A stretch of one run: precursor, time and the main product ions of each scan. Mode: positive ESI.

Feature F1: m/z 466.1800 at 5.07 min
1) 449.8071 | 3
2) 449.1491 | 100
3) 448.3362 | 78
4) 433.3091 | 1
5) 184.0782 | 22
6) 104.1247 | 11

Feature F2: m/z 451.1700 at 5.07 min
1) 433.1552 | 46
2) 395.1020 | 78
3) 394.0905 | 4
4) 387.1945 | 47
5) 377.0928 | 42
6) 369.1839 | 7
7) 339.0389 | 12
8) 338.0282 | 4
9) 331.1314 | 100
10) 321.0300 | 7
11) 313.1210 | 5
12) 275.0689 | 4
13) 262.9975 | 5
14) 260.9933 | 6
15) 231.0789 | 8
16) 175.0159 | 7
17) 165.0316 | 16
18) 117.0102 | 4

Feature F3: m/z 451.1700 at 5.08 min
1) 433.1427 | 49
2) 395.7035 | 3
3) 395.0809 | 100
4) 394.2397 | 38
5) 393.1873 | 8
6) 387.1866 | 57
7) 377.0835 | 2
8) 339.1311 | 2
9) 338.0567 | 1
10) 331.1464 | 4

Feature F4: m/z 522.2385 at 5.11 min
1) 513.5596 | 1
2) 504.9474 | 55
3) 503.5943 | 2
4) 480.2512 | 1
5) 469.4696 | 2
6) 467.1076 | 3
7) 466.2891 | 14
8) 464.2179 | 1
9) 463.2154 | 4
10) 462.5538 | 2
11) 459.2044 | 2
12) 449.9362 | 4
13) 449.1032 | 100
14) 422.8836 | 6
15) 422.0816 | 18
16) 381.3285 | 1
17) 347.6790 | 2
18) 303.3247 | 1

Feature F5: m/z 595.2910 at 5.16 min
1) 595.2886 | 1
2) 564.0682 | 1
3) 539.2304 | 7
4) 501.1326 | 1
5) 481.1761 | 100
6) 425.1136 | 28
7) 410.1250 | 1
8) 409.1071 | 4
9) 393.0771 | 1
10) 369.1830 | 2
11) 213.0548 | 3
12) 195.0429 | 4
13) 121.0282 | 2

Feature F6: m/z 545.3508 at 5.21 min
1) 539.7390 | 6
2) 536.9882 | 11
3) 536.2800 | 49
4) 528.0179 | 5
5) 527.2921 | 2
6) 489.2930 | 8
7) 479.1240 | 4
8) 478.3334 | 100
9) 472.7733 | 4
10) 462.9577 | 8
11) 459.2105 | 3
12) 445.1087 | 5
13) 372.7628 | 4
14) 363.0133 | 4
15) 344.8951 | 4
16) 328.2689 | 3
17) 322.2857 | 3
18) 265.1756 | 3

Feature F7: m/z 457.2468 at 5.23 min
1) 440.2849 | 16
2) 439.2863 | 35
3) 438.2709 | 6
4) 427.3661 | 10
5) 413.2847 | 14
6) 401.0681 | 28
7) 400.0855 | 18
8) 399.1250 | 11
9) 398.0394 | 15
10) 397.0705 | 18
11) 390.9232 | 7
12) 389.9928 | 40
13) 369.2462 | 17
14) 327.1757 | 10
15) 325.0901 | 6
16) 212.9491 | 37
17) 157.1757 | 20
18) 156.1040 | 100

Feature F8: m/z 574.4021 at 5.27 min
1) 565.8584 | 3
2) 565.1385 | 13
3) 557.2423 | 8
4) 556.3679 | 5
5) 555.6617 | 2
6) 539.2255 | 3
7) 518.2034 | 2
8) 517.2408 | 1
9) 516.2377 | 2
10) 515.1806 | 1
11) 514.3112 | 1
12) 508.3506 | 6
13) 507.5235 | 100
14) 502.5438 | 3
15) 501.6914 | 5
16) 492.2512 | 6
17) 321.8380 | 1
18) 184.0102 | 3

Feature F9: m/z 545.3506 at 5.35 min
1) 531.9256 | 14
2) 528.4186 | 7
3) 527.1913 | 33
4) 525.4785 | 15
5) 487.3044 | 17
6) 485.0627 | 8
7) 482.0496 | 7
8) 479.4356 | 15
9) 478.3344 | 100
10) 447.1175 | 8
11) 446.1744 | 9
12) 444.9611 | 18
13) 428.2445 | 11
14) 345.4286 | 17
15) 265.2639 | 6
16) 257.1735 | 6
17) 245.2360 | 15
18) 224.9991 | 10

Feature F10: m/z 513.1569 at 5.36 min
1) 513.1583 | 9
2) 457.0955 | 68
3) 401.0326 | 12
4) 331.0869 | 2
5) 259.1102 | 1
6) 245.0944 | 6
7) 213.0084 | 100
8) 189.0315 | 4
9) 177.0316 | 4

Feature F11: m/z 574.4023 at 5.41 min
1) 565.8617 | 24
2) 565.2034 | 100
3) 557.3366 | 31
4) 556.3743 | 26
5) 555.5106 | 8
6) 539.3776 | 18
7) 538.2504 | 8
8) 527.2715 | 13
9) 521.1071 | 11
10) 515.1030 | 13
11) 514.1413 | 13
12) 511.9881 | 17
13) 507.3557 | 21
14) 502.6006 | 10
15) 488.4372 | 11
16) 487.3759 | 8
17) 481.3529 | 13
18) 479.2910 | 9

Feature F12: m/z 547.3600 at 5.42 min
1) 541.2161 | 16
2) 530.3408 | 100
3) 529.3533 | 95
4) 528.7015 | 6
5) 525.0729 | 8
6) 517.0159 | 11
7) 503.2648 | 9
8) 502.2172 | 8
9) 489.1922 | 15
10) 488.3567 | 18
11) 487.2805 | 78
12) 479.9481 | 7
13) 461.1696 | 9
14) 417.2163 | 7
15) 335.1792 | 8
16) 314.8225 | 8
17) 309.1983 | 6
18) 243.1320 | 7

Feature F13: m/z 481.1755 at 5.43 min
1) 481.1763 | 30
2) 425.1137 | 100
3) 369.1836 | 10
4) 369.0509 | 11
5) 331.1310 | 1
6) 313.1208 | 11
7) 283.1104 | 3
8) 245.0947 | 3
9) 231.0786 | 2
10) 227.0479 | 1
11) 195.0423 | 47
12) 189.0316 | 1
13) 181.0265 | 5
14) 175.0158 | 2
15) 165.0315 | 7
16) 112.9999 | 2

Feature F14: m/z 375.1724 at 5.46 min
1) 375.1734 | 60
2) 319.1102 | 100
3) 263.0475 | 48

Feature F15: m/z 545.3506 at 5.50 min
1) 536.5873 | 19
2) 527.5652 | 16
3) 523.8239 | 19
4) 515.0608 | 18
5) 478.5714 | 69
6) 459.0916 | 28
7) 457.3812 | 11
8) 450.8610 | 15
9) 446.5238 | 15
10) 445.4952 | 77
11) 444.7317 | 100
12) 419.1820 | 14
13) 415.8485 | 11
14) 385.2884 | 18
15) 364.1684 | 14
16) 342.8580 | 19
17) 317.8373 | 14
18) 303.0920 | 12

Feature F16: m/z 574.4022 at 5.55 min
1) 565.5540 | 28
2) 557.3745 | 83
3) 556.3389 | 80
4) 539.3936 | 25
5) 525.2778 | 19
6) 524.6169 | 100
7) 520.9236 | 31
8) 518.0425 | 38
9) 512.2327 | 14
10) 508.1591 | 10
11) 503.1162 | 26
12) 497.4262 | 18
13) 488.3223 | 21
14) 487.3893 | 22
15) 480.9989 | 78
16) 473.4679 | 16
17) 411.9012 | 10
18) 367.0995 | 13

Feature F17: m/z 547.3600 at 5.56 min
1) 541.5372 | 6
2) 538.9807 | 6
3) 538.2675 | 32
4) 530.3543 | 88
5) 529.3781 | 96
6) 511.5819 | 8
7) 488.3426 | 32
8) 487.2784 | 100
9) 475.0381 | 6
10) 473.2359 | 6
11) 459.2091 | 8
12) 432.2594 | 7
13) 431.2956 | 6
14) 417.2193 | 7
15) 387.3310 | 6
16) 355.2248 | 6
17) 339.6693 | 5
18) 285.1078 | 7

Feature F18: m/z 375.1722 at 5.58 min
1) 375.1732 | 60
2) 319.1100 | 100
3) 263.0474 | 48

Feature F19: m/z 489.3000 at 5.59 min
1) 471.9514 | 3
2) 468.4660 | 3
3) 433.2437 | 18
4) 432.2403 | 5
5) 431.2252 | 4
6) 377.1791 | 100
7) 376.1765 | 57
8) 375.1670 | 12
9) 321.1157 | 10
10) 320.1129 | 6
11) 285.8371 | 3
12) 283.7461 | 2
13) 246.8994 | 3
14) 197.1933 | 3
15) 191.0629 | 3
16) 175.9951 | 3
17) 174.8680 | 3

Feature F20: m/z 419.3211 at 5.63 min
1) 373.3159 | 7
2) 372.3095 | 4
3) 209.1226 | 64
4) 208.1164 | 4
5) 192.0961 | 100
6) 191.1125 | 2
7) 191.0900 | 92
8) 190.1059 | 2
9) 190.0839 | 7
10) 173.0791 | 1
11) 163.1171 | 44
12) 162.1109 | 22
13) 150.0854 | 2
14) 149.0794 | 2
15) 136.1062 | 1
16) 134.0905 | 3
17) 133.0843 | 5
18) 95.0853 | 1

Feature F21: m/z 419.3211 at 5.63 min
1) 402.2345 | 1
2) 401.3225 | 26
3) 400.3301 | 17
4) 399.4059 | 1
5) 373.2824 | 10
6) 372.2960 | 7
7) 209.1027 | 100
8) 208.0937 | 9
9) 192.1036 | 12
10) 191.1080 | 13
11) 190.0815 | 2
12) 163.1344 | 5
13) 162.1173 | 3

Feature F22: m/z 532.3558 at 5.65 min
1) 487.2989 | 15
2) 431.2355 | 58
3) 375.1732 | 100
4) 319.1101 | 6

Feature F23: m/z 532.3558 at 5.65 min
1) 487.8940 | 2
2) 487.2565 | 100
3) 431.2129 | 21
4) 375.1364 | 1

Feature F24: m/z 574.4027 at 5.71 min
1) 566.0354 | 14
2) 559.3898 | 12
3) 557.4966 | 23
4) 556.5270 | 30
5) 555.8274 | 6
6) 548.5024 | 8
7) 524.8450 | 100
8) 520.5295 | 59
9) 503.0778 | 7
10) 444.5284 | 11
11) 433.4816 | 5
12) 410.8082 | 5
13) 396.0349 | 12
14) 381.4215 | 15
15) 366.6759 | 12
16) 364.8770 | 7
17) 352.0138 | 8
18) 199.1258 | 6

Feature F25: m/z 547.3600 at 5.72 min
1) 538.8768 | 34
2) 538.1882 | 90
3) 530.3430 | 43
4) 529.2869 | 49
5) 520.5378 | 6
6) 515.3434 | 7
7) 512.1533 | 6
8) 511.2728 | 18
9) 497.6605 | 9
10) 493.4094 | 7
11) 489.3253 | 5
12) 488.2159 | 57
13) 487.1509 | 100
14) 453.1709 | 4
15) 444.6897 | 6
16) 432.3439 | 5
17) 396.7820 | 5
18) 375.6516 | 7

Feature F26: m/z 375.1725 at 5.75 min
1) 375.1734 | 58
2) 319.1102 | 100
3) 263.0475 | 47

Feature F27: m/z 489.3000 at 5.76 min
1) 435.9998 | 2
2) 433.2424 | 16
3) 432.2350 | 5
4) 382.3185 | 3
5) 377.1793 | 100
6) 376.1764 | 59
7) 375.1697 | 12
8) 321.1154 | 14
9) 320.1122 | 13
10) 319.1074 | 5
11) 263.0372 | 3
12) 259.0132 | 3
13) 204.9891 | 2
14) 159.1714 | 3
15) 108.0995 | 2
16) 103.0437 | 2

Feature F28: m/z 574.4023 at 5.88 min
1) 566.2674 | 17
2) 557.4362 | 79
3) 556.5867 | 100
4) 539.2001 | 49
5) 524.7363 | 65
6) 521.3051 | 19
7) 511.3684 | 16
8) 497.3431 | 17
9) 488.4180 | 32
10) 487.4207 | 37
11) 480.6584 | 16
12) 467.4630 | 40
13) 466.2142 | 22
14) 452.5446 | 17
15) 444.6703 | 33
16) 421.1687 | 16
17) 356.9980 | 19
18) 221.2748 | 32

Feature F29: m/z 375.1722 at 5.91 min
1) 375.1734 | 60
2) 319.1102 | 100
3) 263.0475 | 48

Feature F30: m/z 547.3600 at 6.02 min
1) 541.4655 | 26
2) 530.4932 | 51
3) 529.2948 | 57
4) 526.4171 | 7
5) 512.1752 | 8
6) 511.5729 | 9
7) 503.3528 | 7
8) 489.1954 | 6
9) 488.3430 | 50
10) 487.3099 | 100
11) 481.3028 | 31
12) 473.3422 | 12
13) 471.3607 | 9
14) 428.0945 | 6
15) 364.7889 | 6
16) 298.8517 | 6
17) 287.3294 | 6
18) 251.7586 | 12

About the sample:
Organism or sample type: Homo sapiens
MS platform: LTQ Velos ETD
Preparation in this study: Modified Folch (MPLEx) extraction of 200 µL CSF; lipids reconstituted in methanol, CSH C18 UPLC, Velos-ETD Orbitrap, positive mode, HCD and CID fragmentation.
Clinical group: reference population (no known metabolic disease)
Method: lipidomics LC-MS/MS positive mode
Material: cerebrospinal fluid
Project: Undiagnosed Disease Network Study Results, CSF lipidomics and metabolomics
